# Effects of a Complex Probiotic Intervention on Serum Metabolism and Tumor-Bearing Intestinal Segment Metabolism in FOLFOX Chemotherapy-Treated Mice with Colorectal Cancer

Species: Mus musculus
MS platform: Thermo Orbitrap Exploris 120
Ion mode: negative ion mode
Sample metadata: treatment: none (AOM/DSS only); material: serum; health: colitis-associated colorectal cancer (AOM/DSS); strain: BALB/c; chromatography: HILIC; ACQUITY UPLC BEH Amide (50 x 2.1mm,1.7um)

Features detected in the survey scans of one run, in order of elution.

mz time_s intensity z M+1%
846.576 30 6.8e5 - -
119.016 30 5.0e5 - -
210.007 30 4.9e5 - -
882.548 30 3.2e5 - -
451.378 30 2.8e5 - -
784.521 30 2.2e5 - -
393.299 30 2.2e5 - -
359.185 31 1.4e6 1 22
871.688 31 1.3e6 1 64
155.001 31 9.6e5 - -
207.050 31 6.9e5 - -
222.764 31 3.8e5 - -
368.279 31 3.7e5 - -
76.970 31 3.6e5 - -
121.029 31 2.8e5 - -
926.606 31 2.3e5 - -
759.564 31 2.0e5 - -
168.102 32 1.1e6 - -
161.008 32 7.4e5 - -
531.298 32 7.0e5 1 42
792.575 32 6.8e5 - -
156.990 32 5.5e5 - -
145.036 32 5.3e5 - -
169.849 32 4.3e5 - -
902.543 32 3.7e5 - -
403.269 32 3.2e5 - -
201.025 32 3.1e5 - -
167.851 32 3.1e5 - -
227.164 32 3.0e5 - -
763.592 32 2.7e5 - -
366.263 32 2.1e5 - -
912.572 32 1.8e6 1 61
874.593 32 8.5e5 1 56
295.154 32 6.8e5 - -
213.975 32 5.8e5 - -
367.211 32 5.6e5 - -
342.263 32 5.1e5 - -
227.128 32 3.6e5 - -
241.143 32 2.7e5 - -
233.154 32 2.4e5 - -
895.577 33 1.3e6 1 50
151.051 33 1.2e6 - -
998.592 33 9.5e5 1 58
180.033 33 7.5e5 - -
573.450 33 6.7e5 1 36
255.087 33 3.6e5 - -
97.040 33 3.0e5 - -
209.081 33 3.0e5 - -
511.252 33 2.7e5 - -
106.041 33 2.4e5 - -
867.552 34 1.7e6 - -
93.397 34 1.5e6 - -
99.179 34 1.4e6 - -
96.288 34 1.3e6 - -
788.557 34 1.1e6 1 64
309.126 34 9.4e5 2 38
591.460 34 6.9e5 1 46
89.175 34 6.6e5 - -
96.735 34 4.9e5 - -
425.362 34 4.3e5 - -
293.086 34 3.8e5 - -
249.077 34 3.7e5 - -
589.445 34 3.0e5 - -
175.097 34 2.9e5 - -
96.175 34 1.7e6 - -
770.509 34 1.6e6 1 42
764.557 34 1.6e6 1 46
952.588 34 1.3e6 - -
86.172 34 1.3e6 - -
810.506 34 1.1e6 1 64
862.556 34 1.0e6 - -
86.508 34 8.9e5 - -
956.620 34 8.5e5 - -
970.559 34 8.0e5 - -
790.576 34 7.3e5 - -
89.399 34 6.9e5 - -
537.413 34 5.8e5 - -
939.564 34 5.7e5 - -
85.836 34 5.4e5 - -
943.598 34 5.3e5 - -
159.066 34 5.1e5 - -
86.620 34 5.0e5 - -
547.434 34 4.9e5 - -
563.429 34 3.8e5 - -
969.612 34 3.2e5 - -
194.048 34 2.7e5 - -
225.112 34 2.1e5 - -
900.556 35 1.8e6 - -
928.588 35 1.7e6 1 57
845.563 35 1.7e6 - -
924.557 35 1.5e6 - -
83.057 35 1.3e6 - -
86.284 35 1.2e6 - -
83.170 35 1.0e6 - -
83.505 35 1.0e6 - -
579.497 35 9.6e5 - -
958.635 35 7.5e5 - -
954.604 35 7.5e5 - -
86.396 35 6.2e5 - -
974.592 35 5.4e5 - -
219.174 35 4.7e5 - -
294.178 35 4.4e5 - -
336.147 35 4.3e5 - -
732.494 36 1.7e6 1 52
93.621 36 1.7e6 - -
720.494 36 1.5e6 1 57
734.509 36 1.2e6 1 38
535.398 36 1.1e6 1 34
708.494 36 1.0e6 1 48
930.603 36 9.6e5 - -
93.733 36 8.9e5 - -
80.391 36 8.5e5 - -
744.495 36 7.8e5 - -
794.567 36 7.2e5 - -
86.732 36 7.0e5 - -
926.568 36 7.0e5 1 55
549.450 36 6.1e5 - -
718.479 36 6.1e5 - -
262.144 36 5.2e5 - -
83.281 36 4.9e5 - -
355.248 36 4.6e5 - -
465.356 36 3.9e5 - -
565.445 36 2.8e5 - -
301.103 36 7.5e5 - -
83.618 36 7.3e5 - -
241.071 36 7.0e5 - -
520.407 36 6.4e5 - -
83.729 36 3.7e5 - -
91.066 37 1.5e6 - -
799.557 37 9.9e5 - -
397.331 37 6.1e5 - -
694.479 37 6.0e5 - -
551.465 37 5.7e5 - -
240.159 37 5.2e5 - -
829.579 37 4.6e5 - -
364.179 37 3.1e5 - -
84.723 37 3.1e5 - -
145.050 38 9.3e5 - -
201.112 38 8.5e5 - -
501.298 38 4.9e5 - -
483.114 38 3.6e5 - -
98.024 38 2.8e5 - -
519.403 38 1.7e6 - -
712.525 38 1.4e6 1 60
906.607 38 1.3e6 1 45
770.566 38 1.1e6 1 40
142.060 38 1.0e6 - -
696.493 38 1.0e6 - -
80.951 38 9.2e5 - -
795.544 38 8.2e5 1 45
710.509 38 7.9e5 - -
88.064 38 7.8e5 - -
876.554 38 7.7e5 - -
672.495 38 7.3e5 - -
904.587 38 7.3e5 1 65
80.727 38 6.8e5 - -
77.836 38 6.4e5 - -
77.612 38 5.9e5 - -
491.372 38 5.8e5 - -
327.107 38 5.4e5 - -
82.056 38 5.2e5 - -
517.388 38 4.9e5 - -
772.576 38 4.8e5 - -
254.175 38 4.7e5 - -
736.488 38 4.5e5 - -
85.171 38 4.3e5 - -
214.144 38 3.7e5 - -
760.486 38 3.5e5 - -
331.190 39 1.5e6 - -
860.563 39 1.5e6 1 48
287.221 39 1.5e6 - -
899.568 39 1.5e6 - -
226.144 39 1.4e6 - -
147.011 39 1.3e6 - -
283.190 39 1.3e6 - -
166.050 39 1.3e6 - -
188.071 39 1.2e6 - -
784.619 39 1.2e6 1 47
266.139 39 1.2e6 - -
521.419 39 1.1e6 - -
161.998 39 9.5e5 - -
147.044 39 9.2e5 - -
810.630 39 9.1e5 1 45
175.024 39 8.9e5 - -
252.159 39 8.8e5 - -
277.216 39 8.7e5 - -
228.159 39 8.1e5 - -
239.128 39 7.8e5 - -
107.050 39 7.8e5 - -
684.494 39 7.7e5 - -
674.511 39 7.7e5 - -
389.268 39 7.5e5 - -
227.201 39 7.4e5 - -
287.007 39 7.2e5 - -
593.476 39 6.6e5 - -
894.564 39 6.6e5 - -
686.510 39 6.5e5 - -
127.948 39 6.1e5 - -
902.568 39 6.0e5 - -
82.504 39 5.9e5 - -
